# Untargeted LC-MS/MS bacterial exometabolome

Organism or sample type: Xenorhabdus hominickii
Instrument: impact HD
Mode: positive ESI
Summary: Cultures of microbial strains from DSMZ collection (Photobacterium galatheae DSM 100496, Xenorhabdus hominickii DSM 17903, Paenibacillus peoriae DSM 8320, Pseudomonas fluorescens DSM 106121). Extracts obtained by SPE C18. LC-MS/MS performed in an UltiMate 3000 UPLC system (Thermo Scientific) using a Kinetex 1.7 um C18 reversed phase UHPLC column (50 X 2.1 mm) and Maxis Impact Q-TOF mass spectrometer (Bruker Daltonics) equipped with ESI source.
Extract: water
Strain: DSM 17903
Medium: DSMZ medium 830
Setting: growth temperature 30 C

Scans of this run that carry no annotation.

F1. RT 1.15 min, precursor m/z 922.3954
173.061 20
262.116 24
302.118 58
329.117 24
391.173 60
534.239 50
719.309 100
720.322 31
721.317 18
922.398 39

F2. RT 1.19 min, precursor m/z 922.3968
173.063 23
204.061 20
262.120 34
302.119 61
329.121 25
391.171 78
534.238 32
719.314 100
720.314 33
922.398 71

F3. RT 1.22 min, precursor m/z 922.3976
173.062 22
204.060 26
262.119 43
302.118 72
329.120 29
391.173 69
534.238 45
719.310 100
720.320 45
922.396 70

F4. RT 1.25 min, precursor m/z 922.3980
173.061 28
262.119 30
301.122 15
302.118 53
329.118 21
391.172 44
534.237 30
719.314 100
720.314 27
922.401 62

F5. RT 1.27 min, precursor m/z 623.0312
393.960 17
413.967 11
415.962 12
455.980 16
475.988 20
477.983 33
540.002 84
541.004 10
558.014 31
623.031 100

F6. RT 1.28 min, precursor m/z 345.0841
104.988 37
163.042 18
202.948 12
241.003 16
259.072 11
267.047 11
285.058 22
303.067 100
304.075 11
321.084 30

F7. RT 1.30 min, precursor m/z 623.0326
331.940 10
393.959 16
413.967 10
415.965 10
455.980 17
475.988 17
477.984 30
540.003 79
558.014 29
623.032 100

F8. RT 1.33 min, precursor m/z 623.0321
393.960 18
413.969 11
415.964 12
455.980 17
475.988 18
477.983 32
540.002 87
541.004 11
558.014 31
623.032 100

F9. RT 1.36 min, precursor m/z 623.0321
331.939 11
393.961 18
413.967 13
415.963 14
455.980 18
475.987 19
477.983 37
540.003 90
558.014 34
623.032 100

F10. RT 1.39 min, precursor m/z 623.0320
331.939 9
393.961 17
413.967 10
415.962 12
455.981 17
475.987 18
477.984 36
540.002 87
558.013 30
623.032 100

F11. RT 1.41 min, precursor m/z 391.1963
116.028 20
148.987 28
164.076 10
170.052 13
212.100 16
216.097 19
230.113 100
292.970 8
307.148 27
355.175 26

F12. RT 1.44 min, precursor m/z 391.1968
86.049 9
148.988 29
164.074 18
212.102 27
216.098 16
230.115 100
231.119 10
307.149 17
309.163 9
355.174 25

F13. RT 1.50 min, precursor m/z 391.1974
116.029 12
148.988 47
150.056 20
212.099 18
216.098 19
230.115 100
231.120 10
307.151 23
309.165 23
355.176 28

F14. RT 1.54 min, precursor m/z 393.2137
148.989 30
150.056 22
198.084 19
216.096 47
230.115 100
231.120 14
292.971 22
307.155 19
309.163 36
355.174 22

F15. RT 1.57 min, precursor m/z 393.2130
148.987 27
150.057 19
164.074 13
182.087 17
212.102 13
216.099 25
230.114 100
307.147 21
309.165 20
355.171 18

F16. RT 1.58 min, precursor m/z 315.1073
98.932 8
104.990 42
105.992 4
116.944 5
149.025 100
150.028 14
154.914 5
194.973 5
274.953 5
292.968 4

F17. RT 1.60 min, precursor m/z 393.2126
148.988 36
164.073 17
212.101 15
216.098 22
230.116 100
231.117 15
307.150 37
309.163 28
355.175 19
357.186 15

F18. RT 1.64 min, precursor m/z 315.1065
98.931 21
104.990 51
116.947 4
134.958 9
149.024 100
150.026 4
194.971 11
212.986 3
274.958 2
292.972 4

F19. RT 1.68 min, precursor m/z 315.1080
98.929 10
104.990 32
116.944 8
134.959 9
149.025 100
150.027 12
194.973 6
210.941 3
212.984 4
292.967 6

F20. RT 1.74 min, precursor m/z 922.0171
138.018 5
173.058 4
262.120 5
302.119 11
391.168 8
445.184 5
534.235 5
719.314 15
720.322 6
922.017 100

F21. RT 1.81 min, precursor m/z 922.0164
204.059 4
262.118 3
301.117 3
302.119 6
329.121 5
391.169 5
534.248 4
719.310 8
720.321 8
922.018 100

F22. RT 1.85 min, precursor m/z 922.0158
173.061 5
301.119 2
302.121 5
391.174 4
445.183 2
532.202 2
534.230 4
719.317 10
720.314 3
922.018 100

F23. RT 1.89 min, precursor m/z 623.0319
393.960 15
413.967 11
415.963 10
455.981 15
475.987 17
477.983 32
540.003 81
541.006 10
558.014 27
623.033 100

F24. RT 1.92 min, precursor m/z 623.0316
393.961 16
413.968 11
415.963 12
455.980 18
475.988 21
477.983 34
540.003 86
541.006 10
558.014 31
623.032 100

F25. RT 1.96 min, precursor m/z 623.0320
331.939 10
393.960 17
413.968 12
415.963 10
455.981 15
475.989 15
477.983 35
540.003 88
558.015 32
623.031 100

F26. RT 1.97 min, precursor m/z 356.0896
83.997 6
86.048 7
98.929 5
104.989 9
136.024 100
137.027 5
158.088 4
163.044 13
181.029 8
292.966 14

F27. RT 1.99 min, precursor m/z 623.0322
393.960 16
413.969 10
415.964 13
455.981 15
475.987 19
477.983 32
540.003 85
541.005 9
558.014 30
623.033 100

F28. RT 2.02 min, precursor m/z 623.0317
331.940 9
393.960 15
413.967 12
415.964 13
455.980 17
475.987 18
477.983 34
540.003 85
558.014 30
623.032 100

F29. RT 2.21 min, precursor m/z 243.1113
70.013 9
83.996 70
86.049 42
98.930 100
116.944 43
129.025 22
134.959 32
152.972 18
197.101 22
200.990 18

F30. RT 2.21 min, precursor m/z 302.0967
98.050 11
113.066 8
130.026 100
131.031 7
141.065 21
144.065 13
159.055 7
169.064 12
170.028 4
211.084 5

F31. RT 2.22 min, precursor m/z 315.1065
98.929 11
104.990 35
116.030 11
116.943 9
149.024 100
150.027 12
173.098 11
212.986 5
274.953 5
292.968 13

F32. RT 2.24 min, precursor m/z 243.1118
83.996 100
86.048 100
98.930 96
116.945 45
129.026 16
134.959 34
152.972 18
185.964 12
197.101 43
200.990 13

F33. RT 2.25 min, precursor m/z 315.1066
86.048 7
98.929 19
104.990 45
130.026 21
149.025 100
150.028 11
159.063 7
173.098 17
176.958 10
292.969 9

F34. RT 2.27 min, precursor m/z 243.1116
83.996 99
86.048 89
98.930 100
116.945 31
129.026 19
134.958 43
152.975 20
169.103 23
182.979 19
197.100 36

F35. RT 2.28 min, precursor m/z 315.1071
86.048 7
98.931 7
104.990 27
116.030 9
130.025 22
134.958 7
149.024 100
150.028 13
173.097 11
292.966 6

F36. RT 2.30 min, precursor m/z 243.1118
83.996 100
86.048 55
98.930 53
113.065 10
116.945 25
134.959 19
169.101 14
176.983 6
197.101 35
200.988 9

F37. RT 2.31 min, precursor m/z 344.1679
86.049 57
104.991 17
116.029 69
155.085 20
156.068 12
163.044 13
200.111 14
201.097 100
261.101 15
318.096 15

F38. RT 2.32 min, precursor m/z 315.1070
98.931 8
104.990 49
116.031 6
131.030 5
149.025 100
150.027 8
152.971 5
173.097 16
194.976 6
274.957 5

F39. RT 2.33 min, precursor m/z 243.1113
83.996 73
86.048 46
98.931 100
116.945 73
134.959 44
152.071 11
152.973 32
169.103 17
197.101 25
200.993 11

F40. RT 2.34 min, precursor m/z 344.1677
86.048 33
104.990 15
116.029 76
141.065 17
155.083 13
156.068 38
163.041 12
200.114 9
201.096 100
202.097 11

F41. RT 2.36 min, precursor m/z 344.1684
70.014 11
86.048 49
104.990 12
116.030 80
141.065 14
155.084 12
156.069 38
200.113 13
201.097 100
202.100 12

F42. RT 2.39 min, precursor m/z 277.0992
83.996 9
98.930 21
103.010 7
116.945 16
120.041 100
121.045 4
132.920 5
134.958 5
186.062 13
231.090 6

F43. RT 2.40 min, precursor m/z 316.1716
86.049 34
98.930 9
104.990 36
116.030 51
116.946 8
128.067 10
130.026 7
149.025 84
173.097 100
174.100 7

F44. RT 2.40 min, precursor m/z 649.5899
86.049 37
102.013 9
120.025 12
245.061 10
337.090 100
338.098 11
375.152 12
428.017 9
528.081 10
624.951 9

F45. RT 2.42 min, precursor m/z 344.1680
70.012 12
86.049 44
104.990 13
116.029 100
117.035 9
141.067 11
142.051 8
156.069 15
201.097 77
202.100 15

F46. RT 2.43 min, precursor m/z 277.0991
83.996 21
98.931 81
103.011 9
116.945 39
120.040 100
134.958 28
150.931 10
152.973 11
176.977 11
186.064 10

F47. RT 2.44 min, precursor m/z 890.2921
247.053 31
300.105 29
376.106 39
411.143 47
546.184 71
675.233 56
774.299 31
792.317 100
793.309 39
890.293 99

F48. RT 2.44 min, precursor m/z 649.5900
83.996 9
86.049 44
102.009 10
245.061 9
271.104 10
337.091 100
338.093 32
376.023 11
528.077 10
600.607 8

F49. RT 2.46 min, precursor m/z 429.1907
84.031 14
86.049 30
90.008 12
110.030 13
129.065 14
159.044 56
197.101 52
203.039 14
205.055 100
288.134 13

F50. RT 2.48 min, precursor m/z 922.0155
86.052 2
126.014 2
138.020 4
186.047 3
204.062 10
244.105 2
372.167 3
780.363 2
920.358 2
922.016 100

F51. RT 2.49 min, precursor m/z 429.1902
83.997 13
86.049 43
90.008 23
116.030 17
130.025 11
159.043 76
197.100 80
198.104 12
205.055 100
225.100 13

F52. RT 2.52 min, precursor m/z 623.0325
393.960 16
413.967 13
415.963 11
455.980 17
475.988 19
477.984 33
540.003 84
541.004 11
558.016 29
623.032 100

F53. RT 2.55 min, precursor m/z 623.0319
331.938 9
393.960 18
413.968 11
415.962 12
455.980 15
475.986 19
477.983 33
540.002 84
558.014 28
623.032 100

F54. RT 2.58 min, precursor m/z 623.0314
393.959 19
413.967 13
415.964 12
455.981 15
475.988 19
477.984 32
540.003 90
541.006 10
558.014 32
623.032 100

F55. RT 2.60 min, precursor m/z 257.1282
98.015 45
98.931 100
116.944 54
132.921 45
134.958 32
150.934 32
152.973 17
166.090 19
167.087 14
211.118 24

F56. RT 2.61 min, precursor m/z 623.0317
393.959 18
413.968 12
415.963 12
455.980 15
475.986 16
477.983 37
540.003 87
541.004 10
558.014 29
623.032 100

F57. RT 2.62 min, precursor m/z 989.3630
274.072 11
475.180 12
544.204 11
645.256 14
774.307 15
872.291 14
891.380 66
892.385 33
893.391 11
989.360 100

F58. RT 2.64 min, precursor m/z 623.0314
393.959 18
413.967 10
415.964 11
455.981 14
475.986 18
477.983 34
540.003 81
541.005 9
558.013 29
623.032 100

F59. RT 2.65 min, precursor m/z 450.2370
86.049 27
118.047 21
128.068 100
129.063 24
175.077 36
185.099 25
213.098 32
217.095 31
230.116 31
330.187 24

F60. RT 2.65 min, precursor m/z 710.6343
116.029 39
184.079 35
199.042 40
228.073 42
230.090 100
240.076 29
328.099 77
456.168 30
609.337 28
662.823 26

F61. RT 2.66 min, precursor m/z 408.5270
83.996 80
102.011 45
110.030 100
116.030 63
129.063 68
181.031 46
227.043 46
235.096 40
245.055 45
253.107 50

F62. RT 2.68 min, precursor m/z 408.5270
83.996 76
86.048 40
102.011 54
110.029 100
116.030 55
129.064 41
181.031 34
217.056 48
235.096 42
253.109 40

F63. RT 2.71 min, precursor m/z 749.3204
110.029 34
116.029 33
230.090 38
240.076 32
253.107 38
282.090 76
310.089 64
439.138 100
567.203 48
609.331 33

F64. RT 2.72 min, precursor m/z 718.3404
102.011 28
110.029 39
116.030 46
230.088 37
245.053 64
457.150 83
494.267 27
586.196 40
609.336 42
718.342 100

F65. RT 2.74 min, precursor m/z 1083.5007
230.090 8
253.109 22
342.152 16
457.154 9
585.225 7
714.273 6
742.369 13
1025.461 8
1074.492 6
1083.504 100

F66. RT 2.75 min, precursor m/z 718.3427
102.011 24
110.028 42
116.029 42
230.089 30
245.055 34
253.108 39
457.152 26
586.195 27
609.336 24
718.341 100

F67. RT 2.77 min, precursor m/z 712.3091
101.027 36
110.029 38
116.030 62
171.044 53
199.043 60
230.092 40
240.076 42
253.108 40
328.100 100
456.167 35

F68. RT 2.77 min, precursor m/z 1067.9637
230.089 39
253.109 13
257.104 13
456.169 14
494.303 18
554.154 11
1018.469 23
1018.980 37
1019.472 18
1067.967 100

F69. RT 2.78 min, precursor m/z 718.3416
110.029 36
116.030 14
213.060 11
230.089 15
245.055 22
253.110 15
457.151 25
586.196 19
660.810 18
718.342 100

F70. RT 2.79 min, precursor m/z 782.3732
110.029 39
116.029 14
132.064 19
230.089 40
240.076 15
253.107 20
341.132 17
724.844 15
725.838 14
782.372 100

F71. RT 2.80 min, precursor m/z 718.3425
102.011 15
110.029 48
116.029 26
245.055 28
253.107 35
457.149 29
586.201 26
660.808 18
661.313 14
718.343 100

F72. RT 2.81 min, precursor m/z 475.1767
130.025 17
159.057 7
183.061 34
184.047 70
185.051 11
188.041 10
229.073 100
230.075 19
237.077 7
257.070 11

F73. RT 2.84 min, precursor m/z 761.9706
110.029 71
116.030 100
253.109 68
603.696 44
690.625 48
690.952 37
728.977 61
729.312 82
729.647 56
761.971 34

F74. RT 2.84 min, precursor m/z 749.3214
116.029 40
240.075 27
253.110 36
282.090 72
310.087 100
439.138 79
456.168 25
549.194 25
567.200 35
662.827 37

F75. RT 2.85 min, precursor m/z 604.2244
156.047 5
183.062 10
184.046 43
188.041 6
229.073 100
230.077 11
255.091 6
259.071 9
328.113 8
457.166 5

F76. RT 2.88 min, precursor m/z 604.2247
86.049 7
171.043 7
183.061 13
184.046 62
201.097 9
227.087 7
229.073 100
230.078 14
259.074 11
328.116 8

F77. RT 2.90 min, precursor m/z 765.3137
230.089 46
656.784 21
657.282 18
670.345 19
716.325 100
716.826 88
717.320 67
717.826 22
719.330 24
765.315 39

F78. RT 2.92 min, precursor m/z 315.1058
98.929 6
104.990 44
130.025 8
134.942 5
134.959 7
149.025 100
150.028 11
184.048 6
194.974 8
292.967 6

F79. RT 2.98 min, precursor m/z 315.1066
84.032 10
98.929 5
104.989 38
105.993 4
130.027 6
149.024 100
150.025 9
156.044 6
184.046 7
194.973 4

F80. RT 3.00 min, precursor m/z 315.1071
95.017 3
98.930 15
104.990 43
105.993 6
134.958 4
144.010 3
149.024 100
150.029 14
194.969 4
256.946 3

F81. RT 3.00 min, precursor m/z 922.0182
70.011 4
168.031 3
213.066 3
217.098 5
228.074 4
230.089 17
235.069 3
383.177 4
550.269 3
922.019 100

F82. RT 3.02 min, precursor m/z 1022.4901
383.183 16
397.197 12
468.275 9
496.272 33
497.277 9
595.343 22
724.391 10
924.512 38
925.516 18
1022.490 100

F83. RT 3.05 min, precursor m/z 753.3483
259.072 57
353.133 48
468.242 47
482.184 41
567.314 47
629.243 95
680.403 79
681.399 46
727.221 100
728.225 38

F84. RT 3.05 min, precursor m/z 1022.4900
284.107 11
383.182 13
397.200 14
496.267 21
497.278 14
595.344 21
724.385 16
924.514 31
925.509 21
1022.489 100

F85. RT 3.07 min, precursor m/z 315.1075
98.933 8
104.990 38
110.028 5
116.945 4
149.025 100
150.028 7
169.995 40
180.052 5
214.997 4
226.067 12

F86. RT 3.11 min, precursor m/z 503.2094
130.026 11
156.048 4
159.057 4
183.061 23
184.046 61
185.050 9
188.041 10
229.073 100
230.075 16
257.071 5

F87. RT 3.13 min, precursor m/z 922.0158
70.013 3
72.033 2
86.048 3
201.096 4
229.130 3
230.091 10
244.104 2
274.074 8
329.173 4
922.020 100

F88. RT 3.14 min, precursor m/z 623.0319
393.960 21
413.968 13
415.963 12
455.979 16
475.988 21
477.984 39
540.003 94
541.007 13
558.015 30
623.033 100

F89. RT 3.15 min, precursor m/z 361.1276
104.990 26
199.097 16
200.068 21
213.076 22
227.095 18
255.092 44
273.104 100
274.107 16
283.091 28
301.102 46

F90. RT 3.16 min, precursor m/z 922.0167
115.044 3
130.011 4
213.055 5
229.094 3
230.090 15
329.170 3
534.211 3
789.987 5
886.385 3
922.018 100

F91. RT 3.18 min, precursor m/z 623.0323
393.961 16
413.965 11
415.963 10
455.979 16
475.988 17
477.984 31
540.003 88
541.006 9
558.015 32
623.032 100

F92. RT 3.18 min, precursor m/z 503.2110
120.038 5
130.030 7
156.046 6
183.062 15
184.046 37
185.055 5
188.042 11
229.074 100
230.076 9
257.074 8

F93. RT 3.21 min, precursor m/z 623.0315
331.939 10
393.961 18
413.968 11
415.963 13
455.982 14
475.988 19
477.982 35
540.003 84
558.014 27
623.031 100

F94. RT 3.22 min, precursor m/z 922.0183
86.049 3
120.040 2
129.062 5
230.089 12
231.096 3
244.106 5
268.108 3
789.991 3
904.878 2
922.019 100

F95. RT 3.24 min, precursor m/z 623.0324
393.960 18
413.966 14
415.964 13
455.981 15
475.989 20
477.983 32
540.003 89
541.005 11
558.016 30
623.032 100

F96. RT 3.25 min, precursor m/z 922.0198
171.081 3
173.101 2
213.066 3
216.072 2
229.131 3
230.089 11
244.108 2
496.259 3
791.004 2
922.016 100

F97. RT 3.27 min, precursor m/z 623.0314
393.959 19
413.968 14
415.963 12
455.981 16
475.988 20
477.982 38
540.003 92
541.006 11
558.015 33
623.032 100

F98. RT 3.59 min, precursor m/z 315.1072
84.033 8
98.930 14
104.991 29
116.945 7
144.029 6
149.025 100
150.028 6
152.972 7
194.972 10
252.951 5

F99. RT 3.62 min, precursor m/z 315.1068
98.932 10
104.990 43
116.033 6
116.945 13
134.958 6
144.029 6
149.025 100
194.974 5
212.982 9
292.969 7

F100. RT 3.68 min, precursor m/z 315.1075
98.928 6
104.990 47
116.945 8
129.064 7
144.028 5
149.025 100
150.028 10
176.957 10
194.971 6
212.987 5
